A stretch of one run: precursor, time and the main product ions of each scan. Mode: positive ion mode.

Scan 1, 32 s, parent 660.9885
very strong:
378.801, 454.028, 525.719, 601.502, 622.023
strong:
197.064, 234.833, 304.900, 324.033, 418.413, 421.945, 424.405, 427.080, 432.032, 456.922, 481.487, 492.894, 498.452, 531.788, 540.002, 546.986, 566.084, 598.854, 602.784, 625.644, 640.347, 640.996, 660.984

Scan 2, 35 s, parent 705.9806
very strong:
644.014
strong:
602.024, 705.987
medium:
84.914, 134.924, 168.007, 324.844, 364.881, 468.091, 518.003, 571.161, 580.138, 603.036, 623.036, 624.066, 641.004, 645.003
weak:
83.023, 212.971, 231.912, 289.918, 369.938, 448.762, 486.574, 524.076, 524.973, 624.341, 697.989

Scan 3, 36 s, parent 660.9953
very strong:
173.845, 206.972, 232.080, 245.218, 262.982, 313.200, 340.902, 350.668, 379.963, 414.093, 479.453, 494.035, 501.002, 542.075, 602.018, 641.005, 650.012
strong:
241.954, 439.992, 444.429, 454.972, 499.248, 524.034, 539.985, 602.829, 604.042, 624.016, 641.510

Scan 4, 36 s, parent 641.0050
very strong:
602.026, 641.002
strong:
637.978
medium:
147.951, 205.975, 227.980, 266.039, 269.934, 279.017, 285.957, 329.092, 421.011, 435.016, 450.912, 455.871, 477.981, 530.750, 534.568, 542.004, 543.932, 546.866, 547.523, 582.019, 596.035, 601.922, 603.015, 603.995, 619.957

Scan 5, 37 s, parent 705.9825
very strong:
644.012, 705.981
strong:
602.029
medium:
88.114, 189.942, 232.961, 256.968, 263.968, 292.039, 332.907, 426.983, 431.104, 439.969, 485.531, 492.096, 529.010, 561.994, 582.038, 582.881, 611.983, 620.008, 622.027, 623.025, 626.855, 643.912, 645.012, 685.972, 698.005

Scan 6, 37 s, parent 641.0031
very strong:
641.003
strong:
602.010
medium:
191.955, 207.947, 263.909, 290.925, 330.953, 395.910, 416.027, 499.991, 516.845, 522.009, 525.865, 536.826, 537.141, 551.414, 559.753, 582.021, 601.966, 603.040, 622.022, 630.920, 634.290, 637.084
weak:
228.065, 345.932, 379.154, 397.000

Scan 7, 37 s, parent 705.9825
very strong:
602.027, 644.008, 705.982
strong:
622.035
medium:
84.085, 86.964, 182.030, 226.974, 250.122, 288.071, 291.940, 316.947, 320.042, 384.960, 445.021, 456.026, 458.452, 475.006, 518.022, 537.020, 543.165, 562.006, 573.953, 598.967, 603.039, 643.875, 645.016, 678.026

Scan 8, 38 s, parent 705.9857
very strong:
644.012
strong:
705.983
medium:
84.956, 308.078, 422.913, 455.991, 601.946, 601.986, 602.025, 603.019, 645.008
weak:
84.913, 213.024, 267.121, 312.927, 319.068, 321.322, 331.946, 412.945, 414.010, 436.996, 446.929, 451.191, 505.466, 542.002, 640.998, 659.182, 704.006

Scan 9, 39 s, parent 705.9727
very strong:
644.010
strong:
602.031
medium:
185.944, 229.961, 257.062, 330.921, 332.921, 343.022, 362.995, 370.886, 497.992, 510.415, 511.855, 518.000, 525.453, 525.890, 533.311, 558.159, 582.018, 605.028, 623.028, 641.007, 641.523, 643.788, 644.990, 645.026, 667.092, 685.997

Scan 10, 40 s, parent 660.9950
very strong:
136.060, 428.033, 602.034, 641.027, 641.509, 642.019, 650.032
strong:
216.059, 263.982, 275.936, 340.113, 340.333, 348.077, 355.961, 359.870, 379.010, 391.163, 396.935, 431.967, 446.752, 502.027, 502.601, 511.093, 518.002, 538.110, 580.047, 598.021, 602.928

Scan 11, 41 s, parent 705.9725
very strong:
644.007, 705.978
strong:
645.013
medium:
306.954, 325.010, 332.923, 393.965, 493.935, 602.041, 603.057, 622.028, 641.010, 642.007, 642.995
weak:
261.128, 279.930, 290.992, 334.939, 412.869, 413.051, 456.008, 475.944, 562.008, 618.000, 643.839, 650.496, 658.458, 678.629

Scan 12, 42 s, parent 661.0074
very strong:
428.030, 602.028, 641.002, 641.505, 651.032
strong:
136.063, 246.923, 264.920, 305.168, 377.154, 398.916, 409.052, 434.918, 455.986, 462.905, 502.938, 522.870, 536.479, 540.012, 542.052, 558.007, 579.972, 583.113, 598.024, 622.044, 647.869, 657.966, 659.242

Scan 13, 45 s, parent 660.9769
very strong:
602.023, 622.031, 641.000, 660.982
strong:
136.063, 176.939, 198.936, 291.947, 331.934, 352.970, 365.132, 419.501, 429.029, 466.205, 471.946, 518.015, 528.056, 540.013, 542.074, 558.935, 566.907, 580.022, 636.766, 640.966, 641.247, 641.507, 642.013, 651.513

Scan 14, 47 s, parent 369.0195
very strong:
129.052, 209.160, 247.927, 315.709, 339.007, 367.300
strong:
85.033, 136.063, 147.111, 170.971, 187.147, 219.005, 230.988, 243.226, 249.959, 261.265, 269.999, 286.067, 292.908, 307.988, 331.216, 331.943, 339.149, 348.046, 357.680, 359.242, 359.996, 369.018

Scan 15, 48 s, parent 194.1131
very strong:
194.115
strong:
135.044
medium:
164.001
weak:
89.061, 107.049, 123.044, 136.044, 146.947, 147.077, 147.137, 149.087, 152.938, 163.942, 170.962, 191.995

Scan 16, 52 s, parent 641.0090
very strong:
602.021, 641.001
medium:
247.938, 287.948, 290.925, 340.164, 371.963, 443.795, 456.508, 457.971, 478.002, 535.110, 538.004, 581.581, 581.979, 582.021, 603.030, 638.972
weak:
224.019, 312.934, 317.998, 331.915, 362.121, 467.953, 482.821, 516.823, 520.004, 551.538

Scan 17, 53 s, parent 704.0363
very strong:
644.013
strong:
602.027
medium:
84.086, 149.056, 246.924, 264.918, 308.962, 333.948, 436.474, 441.052, 478.951, 553.959, 561.727, 568.016, 577.957, 582.022, 584.021, 604.237, 607.973, 622.040, 623.029, 626.046, 641.079, 641.514, 644.991, 645.016, 650.019, 661.506

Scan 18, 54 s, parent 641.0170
very strong:
602.021
strong:
290.925, 521.992, 582.019, 603.019
medium:
105.033, 191.962, 209.948, 289.945, 327.014, 398.968, 413.946, 447.870, 452.198, 474.420, 475.121, 481.972, 485.968, 487.479, 509.527, 518.008, 518.984, 536.332, 570.462, 571.740, 582.987, 594.804, 619.968

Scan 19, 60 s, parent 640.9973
very strong:
602.021, 641.000
strong:
245.935
medium:
142.982, 151.893, 188.007, 198.962, 245.981, 249.920, 250.039, 254.922, 274.923, 288.923, 306.980, 352.025, 375.958, 387.136, 415.970, 435.976, 436.949, 505.946, 536.782, 540.005, 542.020, 582.014, 603.030, 622.034, 634.254

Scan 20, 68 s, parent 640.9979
very strong:
602.026, 641.001
strong:
603.026
medium:
120.989, 243.938, 245.930, 290.919, 308.943, 309.988, 327.969, 331.218, 357.000, 376.967, 380.936, 403.785, 457.944, 475.258, 498.993, 514.148, 517.998, 540.990, 561.996, 582.019, 601.969, 608.434, 618.445, 621.978, 622.034

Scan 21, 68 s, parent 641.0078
very strong:
641.004
strong:
602.014
medium:
185.946, 190.968, 198.015, 205.954, 231.921, 253.902, 265.099, 274.932, 287.948, 312.354, 315.085, 361.013, 391.958, 416.973, 463.121, 498.951, 518.001, 562.010, 581.977, 582.013, 585.905, 601.178, 604.240, 617.980, 620.242, 622.061

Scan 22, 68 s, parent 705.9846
very strong:
644.012, 705.984
strong:
602.020, 622.033
medium:
136.992, 244.906, 247.035, 248.005, 268.944, 269.907, 290.006, 312.997, 331.939, 353.955, 356.996, 380.892, 388.913, 394.969, 453.951, 499.993, 562.001, 576.379, 582.014, 640.195, 643.776, 645.022, 657.968, 685.986

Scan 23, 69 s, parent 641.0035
very strong:
602.021, 641.003
medium:
83.026, 191.924, 264.938, 275.980, 290.010, 308.894, 311.943, 313.924, 331.961, 352.008, 353.698, 387.079, 391.906, 405.300, 411.819, 445.842, 492.011, 508.223, 509.747, 521.951, 527.125, 542.003, 543.010, 582.006, 621.079, 635.968

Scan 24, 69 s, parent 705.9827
very strong:
602.022, 644.011, 705.979
medium:
84.086, 84.913, 125.990, 288.928, 289.949, 297.238, 312.930, 317.986, 353.958, 373.029, 418.044, 432.922, 446.880, 453.314, 454.551, 457.002, 458.842, 469.010, 494.927, 553.528, 598.227, 622.025, 643.907, 645.014, 685.979

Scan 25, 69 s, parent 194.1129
very strong:
194.116
medium:
121.083, 124.965, 127.036, 135.043, 166.056, 172.974, 185.921, 187.033

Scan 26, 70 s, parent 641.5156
very strong:
602.028
strong:
204.975, 311.946, 562.007, 582.024, 603.017
medium:
140.069, 203.966, 206.964, 284.083, 287.948, 291.942, 301.137, 334.927, 373.959, 393.982, 408.845, 415.995, 425.929, 453.949, 475.999, 482.000, 506.825, 536.332, 539.964, 559.798, 602.662, 638.980

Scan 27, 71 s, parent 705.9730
very strong:
644.011
strong:
705.979
medium:
299.089, 443.966, 582.010, 602.022, 622.023, 643.934, 645.011, 685.985
weak:
214.078, 227.917, 290.860, 316.962, 319.003, 347.037, 352.027, 398.299, 399.975, 443.166, 445.863, 515.613, 528.835, 537.000, 551.424, 573.979, 646.023, 656.967

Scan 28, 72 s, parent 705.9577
very strong:
644.011
strong:
602.016
medium:
84.912, 130.999, 163.944, 246.919, 248.913, 266.973, 295.997, 351.954, 354.950, 358.023, 395.966, 451.972, 477.995, 495.955, 506.043, 562.977, 582.021, 601.966, 604.602, 622.028, 622.071, 641.045, 643.929, 667.444, 685.980, 703.982

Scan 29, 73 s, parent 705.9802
very strong:
644.011
strong:
582.020, 705.984
medium:
283.998, 375.006, 455.996, 526.984, 601.529, 602.022, 622.016, 645.042, 646.013, 685.978
weak:
84.964, 238.830, 306.052, 314.957, 384.018, 405.957, 467.942, 518.977, 533.429, 539.992, 542.009, 584.057, 621.939, 632.423, 686.979

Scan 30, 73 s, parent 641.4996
very strong:
602.026
strong:
603.029
medium:
149.944, 184.982, 186.117, 188.941, 248.970, 268.929, 295.904, 302.268, 331.946, 334.948, 356.921, 373.977, 375.891, 391.967, 404.995, 455.990, 472.773, 517.904, 528.321, 538.016, 582.022, 582.058, 599.170, 622.016, 637.985, 639.975

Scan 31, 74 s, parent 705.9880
very strong:
644.011, 705.984
medium:
207.952, 259.966, 333.343, 333.964, 359.919, 414.978, 475.987, 582.028, 601.957, 602.035, 622.022, 645.018, 661.524, 698.003
weak:
186.953, 226.969, 290.003, 290.935, 328.958, 436.937, 494.907, 511.856, 612.071, 626.909, 644.976, 657.971

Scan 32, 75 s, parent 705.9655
very strong:
644.007
strong:
602.021
medium:
83.026, 84.065, 214.972, 231.906, 247.897, 356.992, 364.906, 393.971, 448.935, 455.976, 457.700, 518.007, 544.032, 582.007, 582.420, 622.026, 623.045, 631.099, 643.933, 644.707, 644.945, 645.026, 657.970, 681.151, 685.968, 697.468

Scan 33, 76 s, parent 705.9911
very strong:
644.009, 705.988
strong:
602.033
medium:
83.018, 84.963, 125.992, 287.953, 330.961, 350.970, 370.934, 392.016, 393.937, 435.973, 455.989, 473.948, 493.952, 497.896, 505.059, 597.945, 603.042, 611.953, 616.875, 622.036, 638.996, 641.017, 645.016, 677.988, 703.994

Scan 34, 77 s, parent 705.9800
very strong:
644.010, 705.989
medium:
161.011, 207.952, 247.937, 296.004, 302.153, 322.842, 333.065, 351.026, 393.707, 413.980, 427.951, 476.007, 479.989, 530.901, 546.421, 570.917, 582.018, 602.025, 603.018, 622.031, 623.040, 643.879, 645.013, 646.824, 662.026, 666.064

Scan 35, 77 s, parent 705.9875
very strong:
644.011, 705.977
strong:
602.015, 622.019, 645.004
medium:
83.024, 162.984, 166.963, 244.078, 256.949, 289.946, 292.001, 311.946, 323.007, 414.959, 443.165, 460.505, 460.989, 472.040, 518.005, 519.997, 538.019, 561.870, 582.026, 623.021, 643.924, 677.996, 698.006

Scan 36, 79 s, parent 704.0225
very strong:
644.008
strong:
602.025, 645.013
medium:
237.922, 247.927, 248.980, 254.921, 264.065, 287.948, 319.003, 322.823, 413.989, 432.266, 435.974, 456.977, 500.799, 521.993, 542.017, 582.027, 598.985, 622.030, 623.832, 642.995, 643.948, 659.793, 665.125, 678.003, 685.982

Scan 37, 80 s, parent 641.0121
very strong:
602.022, 641.005
medium:
122.989, 167.928, 212.924, 224.980, 285.947, 289.971, 331.327, 383.820, 413.967, 421.946, 455.989, 473.466, 477.977, 497.053, 519.256, 519.993, 522.001, 530.321, 539.986, 540.277, 578.657, 582.014, 601.586, 603.020, 622.018, 637.967

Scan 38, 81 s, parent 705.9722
very strong:
644.011
medium:
246.003, 371.964, 383.821, 455.985, 581.996, 602.022, 622.038, 640.995, 644.086, 645.020, 685.989
weak:
143.023, 152.991, 311.938, 320.865, 398.985, 418.034, 424.978, 457.941, 459.987, 467.916, 571.959, 583.015, 614.682, 641.031, 657.977, 686.974

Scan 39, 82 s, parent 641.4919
very strong:
602.029, 641.497
strong:
498.004, 540.002, 542.001
medium:
186.965, 246.981, 247.928, 257.051, 262.925, 294.352, 309.958, 311.946, 312.900, 380.015, 393.975, 395.966, 415.973, 448.938, 503.052, 504.479, 521.988, 530.422, 530.975, 554.765, 561.995, 582.025, 604.045

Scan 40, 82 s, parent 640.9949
very strong:
602.027
strong:
518.007, 562.013, 582.015, 601.959
medium:
181.089, 246.914, 247.922, 249.895, 254.006, 257.898, 286.987, 288.929, 292.963, 334.968, 357.223, 367.950, 373.986, 432.052, 446.478, 455.985, 479.989, 512.846, 538.019, 541.994, 603.037, 622.019, 638.002

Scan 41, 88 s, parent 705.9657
very strong:
644.016
strong:
602.025
medium:
161.017, 189.951, 220.980, 300.988, 337.110, 369.094, 398.014, 497.160, 541.998, 555.240, 622.021, 623.899, 641.019, 643.918, 645.014
weak:
265.945, 305.953, 331.950, 333.941, 334.025, 348.320, 374.959, 443.115, 454.394, 603.862, 687.633

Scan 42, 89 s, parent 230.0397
very strong:
230.040
medium:
84.962, 97.995, 107.022, 116.046, 176.973, 185.019, 189.020, 205.963, 207.109, 208.991, 210.073, 219.008, 220.978
weak:
123.037, 134.008, 203.814

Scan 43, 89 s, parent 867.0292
very strong:
282.027
strong:
246.004, 264.015, 453.063, 622.041, 660.099, 867.030
medium:
192.038, 224.016, 238.039, 254.030, 300.036, 357.998, 410.964, 420.027, 446.196, 453.021, 454.053, 455.059, 467.045, 493.020, 494.961, 500.784, 501.432, 501.812, 569.964, 613.950, 644.005

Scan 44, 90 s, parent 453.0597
very strong:
282.025, 453.058
strong:
210.043, 238.037, 256.047, 264.017
medium:
162.049, 163.054, 173.020, 202.017, 208.056, 212.082, 220.024, 229.062, 246.003, 246.915, 254.030, 256.313, 274.046, 281.969, 300.039, 301.040, 378.004
weak:
175.013, 228.055, 265.017, 366.050, 387.143

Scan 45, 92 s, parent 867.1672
very strong:
453.060
strong:
264.016, 282.027, 454.063, 471.070, 660.112
medium:
246.005, 256.047, 265.016, 283.030, 300.036, 455.060, 472.072, 661.115, 698.057
weak:
175.029, 202.016, 208.056, 210.040, 220.024, 236.026, 238.039, 273.026, 286.017, 456.051, 457.047, 475.057, 559.572

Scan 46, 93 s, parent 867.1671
very strong:
282.025, 453.060
strong:
264.015, 454.062, 471.072, 660.113
medium:
238.040, 246.005, 300.038, 472.071, 661.122
weak:
162.053, 192.030, 202.017, 208.062, 220.026, 250.012, 256.049, 283.029, 446.066, 452.931, 455.065, 473.081, 557.091, 659.986, 662.114, 698.070, 700.068

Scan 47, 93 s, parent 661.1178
very strong:
282.024, 453.060
strong:
264.016, 454.066, 471.070
medium:
162.054, 202.015, 208.058, 220.027, 238.038, 246.005, 273.023, 283.032, 300.036, 472.072
weak:
190.051, 192.032, 228.050, 256.045, 265.020, 284.032, 286.016, 359.042, 411.067, 452.994, 455.061, 473.093, 509.021

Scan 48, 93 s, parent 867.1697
very strong:
282.026, 453.060
strong:
264.017, 454.065, 471.070, 660.112
medium:
202.019, 238.037, 246.007, 265.020, 300.038, 472.070, 661.114
weak:
162.051, 174.018, 208.060, 210.043, 220.024, 247.010, 256.051, 273.023, 283.025, 455.057, 473.078, 494.082, 556.592, 659.992, 698.062

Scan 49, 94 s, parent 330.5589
very strong:
162.054, 282.027
strong:
208.057
medium:
134.059, 163.055, 190.044, 202.020, 210.042, 220.026, 228.049, 238.037, 239.037, 246.008, 254.030, 256.046, 264.016, 265.017, 300.036
weak:
116.049, 144.042, 192.030, 208.028, 209.060, 236.037, 244.003, 245.982, 283.023, 301.038

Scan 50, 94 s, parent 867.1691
very strong:
453.060, 471.070
strong:
264.016, 282.025, 454.062, 660.114
medium:
246.006, 283.029, 300.038, 455.061, 472.074, 661.117
weak:
174.023, 190.052, 192.033, 202.016, 208.058, 220.027, 238.039, 254.030, 256.047, 265.015, 274.019, 470.939, 494.090, 557.091, 662.122, 698.058

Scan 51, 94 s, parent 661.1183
very strong:
282.026, 453.060
strong:
264.017, 471.069
medium:
162.052, 208.059, 210.040, 220.026, 238.037, 246.008, 256.046, 273.020, 283.031, 300.036, 359.039, 454.064, 472.077, 509.017
weak:
174.018, 190.046, 192.031, 202.020, 252.018, 254.031, 284.034, 453.003, 455.063, 473.083

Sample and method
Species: Homo sapiens
Mass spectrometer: impact
Time: day 24
Clinical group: healthy
Method: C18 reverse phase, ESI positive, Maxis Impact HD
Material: feces
Extract: ethanol-water (9:1)
Project: Malawi Legume Study
